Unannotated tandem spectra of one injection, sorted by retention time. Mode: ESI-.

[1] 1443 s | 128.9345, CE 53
55.424  16
70.205  19
77.608  18
84.944  100
86.528  20
87.916  18
87.936  18
111.251  17

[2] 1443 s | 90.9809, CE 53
53.807  82
59.404  78
62.306  87
69.933  93
86.742  100

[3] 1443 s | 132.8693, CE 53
68.996  33
73.531  10
97.528  11
97.783  10
98.684  11
108.227  11
132.869  100

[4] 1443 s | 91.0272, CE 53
60.045  100
63.814  97
67.127  94

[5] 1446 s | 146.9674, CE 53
61.988  100

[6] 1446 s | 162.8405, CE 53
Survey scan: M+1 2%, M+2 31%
61.988  8
76.871  3
162.841  100

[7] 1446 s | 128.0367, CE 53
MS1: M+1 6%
65.295  9
68.997  8
74.435  9
75.872  9
84.452  9
85.001  9
85.175  8
86.368  10
101.631  9
117.202  9
128.037  100

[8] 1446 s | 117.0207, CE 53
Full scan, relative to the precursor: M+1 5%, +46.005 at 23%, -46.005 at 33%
52.036  15
54.385  16
68.576  18
73.030  100
97.365  19
109.253  19

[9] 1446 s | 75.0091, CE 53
51.714  11
75.009  100

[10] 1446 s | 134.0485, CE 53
74.380  18
100.054  24
107.038  38
127.774  21
134.049  100

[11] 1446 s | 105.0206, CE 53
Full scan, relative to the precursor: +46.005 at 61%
59.014  100
74.202  9
85.037  8
91.989  16

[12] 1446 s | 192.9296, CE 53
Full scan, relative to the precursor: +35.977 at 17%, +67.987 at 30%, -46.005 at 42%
52.025  62
62.892  58
71.927  57
90.935  100
91.992  79
139.855  71
144.006  65

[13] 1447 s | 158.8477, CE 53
71.114  59
76.594  67
79.399  75
90.773  68
91.404  60
118.902  69
158.849  100

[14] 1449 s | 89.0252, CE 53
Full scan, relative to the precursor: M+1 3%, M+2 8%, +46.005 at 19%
51.006  2
54.019  2
67.916  2
68.949  2
71.014  4
89.025  100

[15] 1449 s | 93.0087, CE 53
50.090  85
50.119  77
58.450  86
74.340  100
90.983  99

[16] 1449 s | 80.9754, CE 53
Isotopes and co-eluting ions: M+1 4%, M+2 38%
52.634  100
55.571  97

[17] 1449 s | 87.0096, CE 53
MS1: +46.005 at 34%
60.380  95
63.294  85
69.883  100

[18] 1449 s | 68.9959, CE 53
58.254  100

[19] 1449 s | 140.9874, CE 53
50.572  56
52.739  58
55.502  57
66.736  54
86.560  73
91.990  100

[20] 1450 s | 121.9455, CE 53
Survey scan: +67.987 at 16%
61.988  100
91.989  17
94.031  26

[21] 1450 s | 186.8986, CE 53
53.966  5
61.988  100
91.990  10
122.896  39
186.900  9

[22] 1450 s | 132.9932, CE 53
68.996  100
101.994  32
126.845  28

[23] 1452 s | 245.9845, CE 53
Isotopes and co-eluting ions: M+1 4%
61.988  100
91.992  2

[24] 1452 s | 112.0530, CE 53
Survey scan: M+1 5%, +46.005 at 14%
61.522  6
61.781  7
83.701  6
91.061  6
91.993  11
99.729  6
112.053  100

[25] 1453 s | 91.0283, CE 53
57.906  100
71.272  90
75.364  92
83.178  92
87.535  95

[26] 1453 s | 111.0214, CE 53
51.193  39
53.307  48
53.660  47
54.858  49
55.135  47
56.834  51
67.187  65
83.240  54
102.850  56
103.165  59
111.021  100

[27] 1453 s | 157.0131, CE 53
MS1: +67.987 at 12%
55.937  29
74.033  34
78.959  37
89.025  100
91.993  42

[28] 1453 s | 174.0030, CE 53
61.988  100
86.039  21
94.015  19
97.860  18

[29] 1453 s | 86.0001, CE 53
75.689  35
78.685  38
86.000  100

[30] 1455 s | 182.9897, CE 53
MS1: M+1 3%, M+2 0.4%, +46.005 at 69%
68.996  100
112.987  24

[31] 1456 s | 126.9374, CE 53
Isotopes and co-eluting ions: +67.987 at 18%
56.474  10
81.632  10
82.947  100
84.420  12
85.491  11
91.989  19
91.994  12
115.776  11

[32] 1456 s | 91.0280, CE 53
51.608  71
62.128  82
62.763  98
63.370  76
70.900  85
76.126  100

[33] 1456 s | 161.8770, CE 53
70.046  20
143.867  100
161.878  79

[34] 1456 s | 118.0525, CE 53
62.586  42
63.034  41
74.025  100
98.420  46

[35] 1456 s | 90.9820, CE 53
51.532  90
57.239  87
59.183  100
66.587  100

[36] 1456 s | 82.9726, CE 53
54.421  87
58.052  98
58.548  89
59.592  83
70.615  82
75.264  100

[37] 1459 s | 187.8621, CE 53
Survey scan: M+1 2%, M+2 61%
61.988  100
141.870  65
159.880  50
187.862  6

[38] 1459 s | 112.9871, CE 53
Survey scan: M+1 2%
68.996  100
91.991  2
112.987  3

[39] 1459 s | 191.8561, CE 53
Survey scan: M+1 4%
61.988  100
78.981  5
91.992  6
144.943  6
145.864  50
163.874  33

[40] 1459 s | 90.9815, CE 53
50.357  82
54.623  76
63.450  89
69.945  100
70.867  81

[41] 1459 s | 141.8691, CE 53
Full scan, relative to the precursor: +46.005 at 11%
75.193  73
83.178  85
88.574  79
91.852  91
91.992  100
95.536  94
96.358  84
98.774  74
100.923  94
102.665  98
125.205  78

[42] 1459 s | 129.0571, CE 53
62.501  34
69.165  35
84.944  100
91.993  43
100.453  37
101.906  36

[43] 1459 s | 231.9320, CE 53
50.962  7
61.988  100
80.990  9
99.927  13
139.122  8
183.879  8

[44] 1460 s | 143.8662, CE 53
52.499  81
56.480  86
57.686  86
59.073  72
63.677  72
70.437  89
72.863  71
90.557  85
101.585  88
105.299  100
110.009  91
122.426  90

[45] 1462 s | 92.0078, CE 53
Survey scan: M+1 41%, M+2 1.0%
51.197  85
55.033  100
57.477  83
58.471  84

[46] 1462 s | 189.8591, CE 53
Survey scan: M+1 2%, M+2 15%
61.988  100
143.867  60
161.877  41
189.859  5

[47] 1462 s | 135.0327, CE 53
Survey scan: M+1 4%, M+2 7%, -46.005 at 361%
65.015  36
66.010  20
66.999  9
89.025  20
92.026  100
119.061  9
135.033  71

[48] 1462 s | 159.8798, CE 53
61.988  81
83.879  14
91.992  14
94.900  13
141.870  100
159.880  67

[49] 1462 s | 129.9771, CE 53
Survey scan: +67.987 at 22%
50.391  3
61.988  100
62.596  3
88.041  4
101.072  3

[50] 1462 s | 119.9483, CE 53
51.390  4
56.349  4
61.988  100
91.993  10
96.225  5
114.814  5

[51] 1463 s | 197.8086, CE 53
52.057  7
61.988  100
91.992  10
98.890  7
112.063  10
128.168  8
184.946  8

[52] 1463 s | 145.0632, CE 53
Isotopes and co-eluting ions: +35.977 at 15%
50.529  66
52.893  71
60.855  68
65.370  67
74.258  61
91.992  100
99.768  67
139.357  73

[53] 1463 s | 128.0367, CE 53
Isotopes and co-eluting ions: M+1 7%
76.570  24
84.944  100
91.991  36
101.273  26
109.940  28

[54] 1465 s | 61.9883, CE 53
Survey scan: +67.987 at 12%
61.988  100

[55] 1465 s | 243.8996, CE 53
61.988  100
89.926  3
93.925  2
113.048  2
234.844  2
243.902  4

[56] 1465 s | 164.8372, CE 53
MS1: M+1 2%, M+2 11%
53.961  8
59.558  7
63.693  8
96.961  12
138.573  9
146.373  8
164.837  100

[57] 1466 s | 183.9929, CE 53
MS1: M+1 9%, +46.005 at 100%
57.976  18
64.091  8
68.996  100
69.999  46
91.993  14
112.987  13
113.990  20

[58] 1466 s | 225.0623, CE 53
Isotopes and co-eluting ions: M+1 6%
61.989  100
87.926  37
104.929  78
121.076  30

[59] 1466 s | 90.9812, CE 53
52.421  66
53.259  80
67.594  83
75.843  100
83.056  86
84.219  78

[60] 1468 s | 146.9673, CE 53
61.988  100

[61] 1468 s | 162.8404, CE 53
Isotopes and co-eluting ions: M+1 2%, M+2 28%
57.053  2
61.988  14
87.911  3
97.925  3
162.841  100

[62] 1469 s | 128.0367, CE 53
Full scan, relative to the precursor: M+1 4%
51.972  6
91.993  11
124.886  9
128.037  100

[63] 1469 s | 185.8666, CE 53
61.988  100
99.987  8
139.874  64
157.885  32

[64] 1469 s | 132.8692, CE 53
68.996  57
71.014  13
91.990  18
132.869  100

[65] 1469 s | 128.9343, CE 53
78.886  23
81.011  23
84.944  100
91.991  53

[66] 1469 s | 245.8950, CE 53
61.988  100
91.990  4

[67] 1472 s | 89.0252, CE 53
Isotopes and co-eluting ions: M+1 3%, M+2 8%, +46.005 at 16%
63.358  2
71.014  2
89.025  100

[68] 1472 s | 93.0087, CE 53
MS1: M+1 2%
57.169  68
59.099  73
79.497  100
84.629  79

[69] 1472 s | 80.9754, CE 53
52.949  88
67.477  100

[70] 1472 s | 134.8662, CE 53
65.015  47
66.010  19
74.916  6
89.025  19
92.026  100
93.115  8
113.962  10
134.867  47

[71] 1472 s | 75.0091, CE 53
54.762  11
59.423  11
63.968  12
75.009  100

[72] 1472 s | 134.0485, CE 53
51.985  14
91.989  31
91.994  17
107.038  45
132.125  20
134.049  100

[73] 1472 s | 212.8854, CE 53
55.051  10
61.988  82
91.991  17
94.087  14
120.900  100
180.998  14
184.903  28

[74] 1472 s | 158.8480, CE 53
53.876  40
65.241  46
65.455  47
80.759  55
82.055  49
104.383  48
110.040  50
158.848  100

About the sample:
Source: Mus musculus
MS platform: Thermo Q Exactive Orbitrap
Sample: material: duodenum intestinal content; time: 4 h after injection; treatment: vehicle (saline); chromatography: HILIC; Merck SeQuant ZIC-HILIC (150 x 2.1 mm, 5 µm); sample source: Intestinal content; treatment group: Vehicle
Title: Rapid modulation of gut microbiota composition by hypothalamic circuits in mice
